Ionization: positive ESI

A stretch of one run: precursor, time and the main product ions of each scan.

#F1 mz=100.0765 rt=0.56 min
81.0204	8
83.0504	8
100.0754	100

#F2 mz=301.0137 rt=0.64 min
137.0603	6
145.0594	5
151.0575	4
157.0820	4
168.0338	4
184.0744	8
185.0812	39
186.0899	53
187.0934	11
204.0325	12
206.0347	6
219.0515	5
221.0564	100
222.0642	26
223.0545	10
223.0858	4
231.0630	5
264.1606	5
265.1526	4
285.1204	4
299.1277	10
301.0173	13

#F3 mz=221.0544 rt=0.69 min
92.9854	9
111.0459	29
118.9495	12
125.0569	14
128.0623	11
129.0530	11
131.0726	20
139.0704	12
143.1083	9
145.0341	11
156.0320	13
167.0697	17
167.1111	11
176.1145	13
185.0789	100
186.0535	24
186.0907	57
187.0490	11
195.1173	12
203.0846	12
204.0942	11
211.0265	10

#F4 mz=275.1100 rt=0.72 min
116.0683	8
123.0148	5
162.0109	7
162.0721	6
165.0487	6
176.0909	5
180.0810	4
184.0761	8
191.0577	4
198.0448	5
205.0170	4
205.1210	7
206.0717	5
211.1238	7
228.1803	5
247.0556	6
248.9857	8
257.1045	5
258.1143	8
259.1101	4
265.0568	5
275.1089	100

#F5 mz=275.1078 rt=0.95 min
113.0584	4
118.0446	4
127.0685	5
127.9746	4
132.1032	4
137.0413	5
153.0880	4
160.1085	4
163.0764	4
180.0827	4
182.0714	5
183.0989	7
184.1071	4
195.0890	4
211.1397	4
233.0914	4
235.0014	4
249.0054	4
257.1070	7
259.1128	9
271.0805	6
275.1111	100

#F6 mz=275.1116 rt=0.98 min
97.0644	4
116.0726	4
124.9912	3
154.9384	6
156.0058	3
158.0867	4
169.0704	4
171.1070	6
177.1183	3
198.1221	4
201.0410	4
211.1882	7
217.0993	5
230.9544	4
231.0563	3
240.0940	3
253.0500	4
254.8880	3
259.1549	4
260.1067	4
273.0638	3
275.1095	100

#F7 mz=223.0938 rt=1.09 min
93.0706	6
107.0902	4
133.0973	4
135.0431	4
139.0826	4
155.0723	8
156.0816	4
157.0528	4
165.0101	4
165.0500	4
170.0824	6
177.0664	4
181.0164	4
183.0311	5
189.0836	4
205.0818	3
207.0600	5
212.0857	6
214.1161	6
217.0399	4
217.0705	4
223.0961	100

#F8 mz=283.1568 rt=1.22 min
95.0826	14
124.9931	7
133.0896	7
136.0825	6
139.0389	5
154.0586	8
159.0788	6
183.0929	5
192.0920	7
195.0680	5
201.9877	6
209.0733	7
215.0624	10
223.0944	5
231.1502	5
236.0194	7
239.1456	7
247.0586	6
264.0879	6
267.0861	4
281.1301	12
283.1526	100

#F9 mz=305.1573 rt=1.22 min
119.0481	10
137.0598	8
155.0698	9
165.0501	6
169.0559	9
171.0617	14
174.9700	8
184.0674	9
191.0693	12
193.0824	8
195.0892	9
206.0282	6
216.0660	6
258.0808	6
261.0809	9
269.0394	9
270.1582	7
279.0458	8
285.1325	7
285.1907	7
303.0852	11
305.1595	100

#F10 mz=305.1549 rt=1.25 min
83.0467	7
84.9596	16
112.0758	7
118.0496	6
122.0607	6
147.0393	10
154.9988	7
156.9978	6
171.0380	8
176.0686	6
195.0486	12
199.0954	6
201.0534	7
213.0783	8
235.0088	9
236.0877	8
250.1819	7
255.0534	7
279.0980	9
283.0059	6
303.1314	7
305.1548	100

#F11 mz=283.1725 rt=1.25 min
89.0587	81
89.9735	40
109.0997	51
121.0707	53
125.0931	45
133.0811	100
139.0369	68
153.0167	51
153.0527	60
163.0397	40
167.1031	62
181.0485	40
203.0189	55
214.0496	40
224.0692	68
228.0415	49
233.0382	55
249.1819	45
264.1511	40
265.1113	55
279.7505	45
281.1292	51

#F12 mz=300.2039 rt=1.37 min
83.0514	6
87.0409	6
89.0574	10
116.9854	7
130.0460	7
133.0876	21
137.0592	19
140.0413	9
153.0881	7
160.9887	8
177.1229	8
183.0956	9
185.0928	8
198.0700	16
209.8987	7
221.0550	7
224.1117	9
237.0710	7
265.1056	8
282.0282	6
283.1736	100
284.1791	16

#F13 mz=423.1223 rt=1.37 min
123.0450	10
139.0381	32
147.0396	4
161.0566	4
165.0543	7
169.0552	3
207.0679	7
223.0931	100
224.0968	6
225.0751	4
225.1085	27
226.1075	4
291.0849	82
292.0873	12

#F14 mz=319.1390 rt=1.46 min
117.0612	5
123.0708	6
165.0035	6
167.0723	6
182.0971	5
188.0781	5
204.1272	5
220.0979	7
227.0827	6
229.0592	7
233.0710	7
237.0697	7
240.0635	8
251.0802	7
255.1089	6
265.1442	5
281.1328	5
299.1802	5
303.1399	11
304.0340	5
304.1579	7
319.1379	100

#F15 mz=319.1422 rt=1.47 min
118.0876	32
129.0530	32
131.0535	49
140.0731	52
146.0858	37
153.0541	46
158.1153	100
161.0624	70
165.0400	30
167.1076	32
169.0612	40
177.0914	54
185.0731	48
197.0804	40
199.9622	38
235.0678	35
239.0565	65
267.0779	41
278.0919	43
301.0331	60
303.1466	68
317.1895	32

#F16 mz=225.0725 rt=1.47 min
99.0504	31
108.9993	29
137.0814	54
140.1125	47
141.0914	32
143.0707	49
149.0964	59
154.0560	40
162.0463	31
170.0653	41
172.0572	49
174.0690	32
175.0444	32
189.0049	50
189.1199	38
195.1331	43
207.0735	29
209.1311	28
210.0738	29
220.0204	28
223.0867	46
225.0686	100

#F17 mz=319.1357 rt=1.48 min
115.0773	6
139.0419	5
139.0758	6
147.0388	7
151.0664	7
164.0612	6
173.0802	9
183.0755	9
214.0599	5
225.0533	9
227.1238	7
235.0956	6
238.0303	7
243.0462	7
253.0606	5
261.0278	7
299.0397	5
301.0809	6
303.1382	13
307.0630	5
315.8057	6
319.1364	100

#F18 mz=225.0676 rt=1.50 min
91.0520	30
95.0885	23
123.0776	28
124.1107	23
125.0602	24
150.0844	34
165.0792	28
166.0801	69
167.0716	74
174.0276	24
179.0773	27
179.1005	28
181.0497	33
189.1277	33
192.0040	35
192.0371	27
194.0347	26
206.0869	33
206.1134	64
208.1489	35
223.1160	35
225.0697	100

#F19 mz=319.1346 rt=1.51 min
129.0527	4
136.0735	7
147.0431	4
151.0400	6
162.0837	9
169.0475	6
181.0226	4
185.0802	6
190.9819	7
207.1159	4
221.0748	5
224.0630	5
229.0511	6
235.0585	8
238.1716	6
245.0779	5
246.0568	7
250.1499	4
261.1223	5
265.0964	6
303.1383	10
319.1377	100

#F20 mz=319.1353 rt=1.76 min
111.0771	3
135.0844	3
149.0681	3
159.0732	3
185.0845	6
185.1149	3
194.0580	3
199.0852	3
208.9886	3
209.0818	4
245.0725	3
255.1196	3
257.0844	3
261.1326	13
262.1468	4
269.1028	3
273.0942	3
278.0985	3
301.1136	3
303.1448	5
317.1692	3
319.1345	100

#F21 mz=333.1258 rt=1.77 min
107.0867	7
122.0387	8
137.0587	67
139.0676	9
149.0560	11
161.0616	12
165.0632	6
167.0681	100
167.1525	9
168.0731	9
169.0701	10
181.0513	6
183.0784	8
183.1129	7
188.1258	7
203.0539	8
207.1390	7
213.0726	10
228.1004	7
275.1071	8
303.1190	24
303.2569	7

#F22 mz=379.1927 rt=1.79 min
85.0276	4
100.0888	4
115.0551	5
120.0455	6
121.0951	5
137.0592	4
142.0777	4
158.0960	5
163.0805	4
165.0562	8
209.0769	8
217.0666	5
218.1123	5
219.0167	5
219.1119	5
231.0580	6
257.0788	4
286.0838	4
313.0616	5
337.2665	5
345.0967	4
379.1966	100

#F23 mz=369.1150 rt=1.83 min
137.0606	8
153.0518	3
167.0745	8
177.0075	3
185.0818	7
187.0052	3
202.0176	4
209.0763	11
213.0480	3
217.0387	4
218.0863	4
237.0553	3
270.0849	4
288.0776	4
289.0951	3
292.1460	3
295.0739	4
299.1346	3
350.1304	3
353.1754	5
367.1765	9
369.1173	100

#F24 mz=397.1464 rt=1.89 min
145.0806	6
158.0338	8
167.0713	43
184.0729	7
195.0211	7
200.0466	6
209.0790	100
217.0766	9
218.0453	6
221.0827	6
234.1023	12
270.0729	6
293.0205	7
307.2003	6
313.1359	6
345.0970	5
350.1100	6
355.0708	5
380.1268	6
395.1693	9
395.1890	11
397.1497	74

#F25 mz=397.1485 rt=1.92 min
107.0512	8
112.0420	9
112.0943	7
148.0451	11
154.0839	7
175.0667	7
183.1034	12
209.0792	45
210.0802	9
223.0180	7
223.0952	12
226.0263	10
238.0889	9
255.1201	7
257.0673	14
267.1381	7
365.0861	9
367.1273	9
395.1246	10
395.1643	20
395.2133	13
397.1493	100

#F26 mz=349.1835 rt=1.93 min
123.0470	4
125.0591	6
140.0438	3
153.0552	20
154.0619	13
170.0535	3
185.0438	4
185.0817	86
186.0864	9
208.0359	3
244.0842	3
347.1669	4
349.1848	100

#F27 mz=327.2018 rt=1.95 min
89.0603	65
90.0579	12
125.0523	10
129.0516	11
131.0451	10
133.0846	100
137.0587	13
177.1109	40
179.0621	8
182.0639	8
183.0838	8
185.0805	8
191.0859	8
197.1074	9
209.0798	8
209.1065	8
227.0982	8
250.1311	8
269.1386	17
289.1022	10
325.1633	35
327.2032	81

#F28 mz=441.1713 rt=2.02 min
151.0913	5
183.0338	6
185.0799	11
197.1201	6
201.0366	4
202.0946	6
225.1120	16
250.0610	5
251.1272	12
253.0826	5
265.1124	5
277.0741	8
296.0946	5
352.1284	7
353.1514	5
369.1458	4
379.2084	4
403.1371	5
421.2013	7
439.1275	4
439.2153	15
441.1720	100

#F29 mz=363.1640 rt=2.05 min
79.0595	1
147.0517	2
162.0619	1
163.0820	2
168.0764	1
175.1131	1
181.0538	2
187.0804	2
195.1234	2
199.0572	2
201.0966	2
212.8593	2
214.1127	1
217.0796	2
219.0052	2
253.0900	1
261.1083	1
268.0723	2
305.1612	13
307.1724	1
361.1562	2
363.1622	100

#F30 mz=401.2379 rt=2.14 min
81.0298	16
89.0585	79
101.0624	19
103.0419	13
133.0664	14
133.0859	34
134.0870	11
175.0953	15
177.1108	43
195.1264	13
205.0760	11
217.0860	12
239.1520	12
251.1471	11
284.2616	15
357.2009	14
367.1940	17
381.1873	11
385.0665	14
399.1703	11
399.3083	21
401.2414	100

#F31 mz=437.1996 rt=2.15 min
99.0823	4
156.0054	6
176.0764	4
209.0781	7
211.0989	5
221.0462	4
229.0761	5
235.0971	8
251.0856	7
251.1227	4
265.1390	5
281.1298	7
282.1299	4
297.1645	4
301.1443	5
303.0801	8
343.1827	5
379.1923	6
420.1982	4
421.2015	5
435.2131	10
437.1983	100

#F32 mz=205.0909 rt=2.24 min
104.0573	1
125.1067	1
133.1034	2
139.0537	7
144.0435	1
145.0172	1
149.0931	2
152.0618	2
161.0626	7
163.0264	2
165.1262	1
172.0317	1
176.0766	1
177.0444	1
179.1139	1
183.0761	12
184.0712	1
187.0976	2
189.0228	1
189.0446	5
190.0491	1
205.0910	100

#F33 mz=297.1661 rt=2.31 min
99.0459	7
126.0890	5
145.0977	4
150.0139	5
151.0766	3
153.0689	6
161.0730	4
167.0293	5
181.0499	14
213.0564	3
221.1661	4
225.1159	5
249.0832	4
262.1144	4
273.0918	4
279.1104	5
279.1482	5
280.2444	5
287.0219	4
293.0893	4
295.1502	17
297.1674	100

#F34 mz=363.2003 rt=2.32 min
137.0585	5
147.0438	3
150.0850	2
157.0676	2
161.0633	2
163.0746	2
165.0583	3
167.0331	4
167.0693	2
169.0576	2
182.0593	2
183.0659	3
189.0848	2
207.0630	2
207.0990	5
253.0929	2
285.1094	2
287.1298	2
319.1220	2
345.1344	2
361.1833	15
363.1977	100

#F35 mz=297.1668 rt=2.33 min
124.0835	4
139.1089	7
143.1110	5
153.0943	5
154.1201	4
167.0678	9
181.0482	4
203.0718	5
221.0988	4
237.0312	6
237.0936	4
242.1018	4
245.1204	7
250.1086	4
251.0815	6
279.0883	4
281.1958	4
287.0725	4
289.0663	4
295.1072	9
295.1909	4
297.1680	100

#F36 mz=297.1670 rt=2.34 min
100.9513	7
119.0421	4
121.0395	5
126.0871	8
131.0476	7
137.0543	5
147.0677	5
153.0798	5
173.0901	7
178.0875	7
181.0500	15
190.0833	6
199.1019	4
203.0718	8
219.0156	5
249.1191	5
263.1293	6
271.0488	5
279.1171	7
279.1774	6
295.1537	9
297.1667	100

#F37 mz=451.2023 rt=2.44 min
137.0578	18
143.1118	16
161.1360	18
163.0379	16
181.0905	17
209.1151	18
213.0087	17
223.0928	18
241.1081	25
247.1000	24
267.1601	61
268.1597	42
275.1270	18
276.1285	16
277.0994	18
306.6947	19
347.0902	21
360.6584	18
391.1936	34
393.2074	74
421.1880	18
449.2310	100

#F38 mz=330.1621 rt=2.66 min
129.0682	7
137.0587	21
151.0759	32
163.0802	7
182.0724	6
189.0883	10
193.0981	6
207.0484	6
207.1014	6
210.0691	7
211.0820	6
221.0996	7
223.0658	5
227.1040	11
253.0859	8
255.1028	6
285.1122	14
286.1367	5
287.1262	47
308.1501	8
313.1431	28
330.1606	100

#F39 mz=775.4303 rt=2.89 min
133.0862	1
754.4504	1
771.4761	2
772.4794	1
775.4301	100

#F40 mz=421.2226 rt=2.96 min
89.0585	11
133.0851	13
161.0622	2
163.0751	2
167.0700	26
168.0747	2
177.1097	4
189.1149	2
193.0839	3
237.1130	2
305.1584	2
349.1792	2
355.1543	4
387.1843	3
393.2145	2
405.2023	3
410.2342	4
410.7347	3
418.2220	4
418.7151	13
419.2154	5
421.2237	100

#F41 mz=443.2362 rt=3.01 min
89.0598	5
133.0872	5
172.0906	1
177.1111	2
247.1361	1
277.0941	1
305.1526	1
317.1563	1
349.1830	2
393.2099	2
405.2129	1
410.2319	1
418.7140	1
432.2449	6
432.7470	3
433.2502	1
437.2336	2
440.2268	8
440.7289	20
441.2330	5
441.7267	1
443.2361	100

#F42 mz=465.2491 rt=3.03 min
89.0600	8
133.0849	5
177.1115	2
207.0542	1
225.1213	1
247.1349	2
269.1476	1
305.1539	2
349.1822	2
393.2113	3
405.2087	2
437.2327	2
440.2253	3
440.7305	2
449.2349	2
454.2574	9
454.7603	4
462.2411	26
462.7422	24
463.2433	7
463.7418	2
465.2495	100

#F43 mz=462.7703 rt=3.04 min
89.0595	72
101.0608	11
133.0851	68
177.1110	29
207.0545	8
247.1367	8
251.0809	10
261.1289	8
291.1607	9
305.1574	10
313.1766	10
349.1863	11
393.2090	16
405.2133	10
437.2346	13
440.2269	14
440.7274	8
443.2670	18
443.7705	14
449.2395	13
454.2577	100
454.7570	36

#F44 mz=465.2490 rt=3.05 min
89.0595	8
133.0854	5
166.0926	1
177.1130	3
207.0526	2
269.1479	2
305.1586	1
349.1826	3
361.1816	1
393.2083	2
405.2100	2
437.2359	3
440.2265	2
449.2353	2
454.2582	11
454.7641	4
455.2581	2
462.2401	27
462.7415	23
463.2455	7
463.7412	1
465.2491	100

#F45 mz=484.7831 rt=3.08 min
89.0597	74
101.0590	11
133.0854	87
177.1120	37
261.1324	10
269.1486	12
291.1623	17
349.1832	15
393.2084	22
405.2087	13
437.2371	23
449.2363	12
454.2572	9
462.2371	12
465.2808	25
465.7853	9
473.7935	9
476.2709	100
476.7746	63
477.2766	10
481.2596	13
482.2726	9

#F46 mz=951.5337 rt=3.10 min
89.0595	1
133.0842	1
177.1124	1
947.5828	3
948.5797	1
951.5333	100

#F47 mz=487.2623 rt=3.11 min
89.0597	11
133.0866	9
145.0860	1
177.1120	3
207.0537	1
233.0681	1
247.1324	1
305.1563	2
349.1845	2
393.2085	2
405.2102	1
432.2470	1
437.2342	3
449.2361	2
476.2699	13
476.7734	4
481.2618	2
484.2522	31
484.7547	22
485.2576	7
485.7602	3
487.2618	100

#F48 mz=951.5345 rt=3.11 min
133.0859	1
177.1124	1
181.0496	1
947.5775	4
948.5848	2
951.5342	100

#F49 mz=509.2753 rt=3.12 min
89.0598	8
133.0867	8
177.1113	3
181.0489	2
247.1342	2
269.1466	2
305.1576	2
349.1827	3
361.1821	2
393.2082	3
437.2369	3
449.2368	2
481.2617	3
484.2542	2
493.2622	2
498.2850	13
498.7857	9
506.2668	32
506.7690	21
507.2682	10
507.7659	2
509.2746	100

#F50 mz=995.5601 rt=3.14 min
89.0598	1
133.0855	1
177.1134	1
974.5955	1
991.6079	5
992.6124	2
995.5601	100

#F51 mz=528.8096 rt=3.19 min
87.0447	9
89.0598	86
101.0590	10
133.0848	100
177.1107	35
221.1396	12
247.1318	9
269.1505	10
291.1625	11
305.1557	10
393.2098	16
405.2101	8
437.2337	12
481.2624	12
506.2632	8
509.3062	12
509.8017	12
517.8146	10
520.2968	77
520.7963	36
521.2973	14
525.2816	11

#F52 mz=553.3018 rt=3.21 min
89.0595	6
133.0851	8
177.1125	2
207.0551	1
233.0702	2
291.1606	2
349.1848	2
393.2119	3
437.2379	3
481.2595	2
493.2621	2
520.2989	2
525.2854	3
537.2878	2
542.3121	12
542.8130	9
543.3116	2
550.2931	26
550.7958	17
551.2974	9
551.7960	2
553.3013	100

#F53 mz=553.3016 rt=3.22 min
89.0595	5
133.0866	6
166.0897	1
177.1118	3
277.0967	1
305.1556	1
349.1834	1
393.2103	2
437.2360	2
449.2405	1
481.2629	2
493.2640	1
520.3016	1
525.2778	1
537.2913	2
542.3098	11
542.8128	5
543.3112	2
550.2927	24
550.7945	17
551.2980	10
553.3021	100

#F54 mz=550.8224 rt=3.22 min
89.0594	57
133.0850	73
172.0911	10
177.1123	46
233.0690	12
261.1313	9
277.0985	9
305.1579	12
349.1851	8
393.2040	17
437.2362	25
481.2572	24
493.2654	14
525.2861	11
531.3185	19
531.8190	9
537.2899	14
539.8343	18
540.3320	15
542.3108	100
542.8124	69
543.3164	19

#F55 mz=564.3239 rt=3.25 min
87.0419	9
89.0594	99
101.0592	12
133.0854	100
145.0846	9
166.0909	8
177.1120	38
221.1367	12
239.1471	7
269.1490	8
305.1573	7
349.1849	12
393.2074	15
437.2326	12
449.2381	7
481.2618	16
493.2597	10
525.2885	15
537.2963	10
553.3298	9
553.8309	11
564.3234	35

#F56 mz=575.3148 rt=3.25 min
89.0599	6
133.0851	6
177.1113	2
233.0699	1
247.1356	1
305.1530	1
393.2130	2
437.2382	3
481.2631	2
493.2625	1
525.2869	2
537.2869	1
542.3057	1
550.2957	1
564.3259	8
564.8250	7
565.3255	2
572.3057	24
572.8101	15
573.3124	5
573.8122	3
575.3150	100

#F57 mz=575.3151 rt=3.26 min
89.0590	7
133.0842	8
177.1122	3
251.0824	1
305.1605	2
349.1871	1
357.2029	1
393.2091	2
437.2376	3
449.2318	1
481.2632	2
493.2616	2
525.2867	3
537.2859	2
564.3241	13
564.8270	10
565.3256	2
569.3177	2
572.3057	21
572.8096	12
573.3231	7
575.3149	100

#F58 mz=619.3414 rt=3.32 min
89.0603	7
133.0857	5
245.9369	8
246.9212	5
247.9342	5
289.9438	4
329.9587	4
331.9528	8
351.9588	4
393.9708	8
413.9787	4
455.9876	4
475.9980	7
477.9888	6
540.0073	20
558.0172	8
608.3514	11
608.8519	8
616.3308	17
616.8411	14
617.3580	6
619.3409	100

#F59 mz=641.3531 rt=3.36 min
89.0604	4
133.0851	4
151.0390	12
152.0439	2
177.1107	5
196.0888	1
261.1306	1
349.1883	2
417.1579	2
525.2980	2
569.3127	1
570.3162	2
581.3173	2
608.3546	2
613.3513	2
630.3624	14
630.8698	10
631.3678	3
638.3389	16
638.8661	12
639.3521	8
641.3531	100

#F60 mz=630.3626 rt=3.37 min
87.0425	25
89.0600	58
131.0698	13
133.0850	100
145.0844	12
177.1104	42
239.1440	12
258.1577	14
265.1655	13
332.7080	12
437.2339	15
481.2679	13
569.3095	26
581.3104	14
608.3427	13
613.3461	14
619.3729	28
627.3552	16
627.8460	13
627.8799	14
628.3885	15
630.3626	39

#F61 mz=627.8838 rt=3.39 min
87.0405	22
89.0606	100
133.0867	52
151.0417	19
165.1317	19
177.1122	64
181.0504	20
210.1153	22
249.1143	20
288.6841	21
334.1654	20
357.1960	23
416.1460	21
569.3118	23
608.3466	19
619.3674	26
624.0422	22
624.3065	27
625.0295	27
625.3395	28
625.3770	44
626.3385	28

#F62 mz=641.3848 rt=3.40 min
87.0447	14
89.0587	65
102.0697	12
133.0858	97
134.0888	14
145.0893	9
151.0388	100
169.0466	10
177.1121	82
178.1124	13
221.1370	34
258.1556	11
283.1766	9
313.0924	39
417.1599	9
437.2336	9
441.2748	11
619.3708	9
630.3676	21
638.3484	35
638.8607	30
639.3548	19

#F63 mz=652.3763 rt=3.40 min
87.0418	16
89.0592	66
133.0867	100
134.0888	16
145.0817	16
177.1145	26
213.0496	16
291.1555	27
302.1828	17
309.1885	22
349.1768	19
367.2254	17
393.2032	20
437.2255	18
525.2908	22
569.3193	17
625.3311	17
649.3515	21
649.9059	26
650.3682	29
650.4039	38
652.3844	49
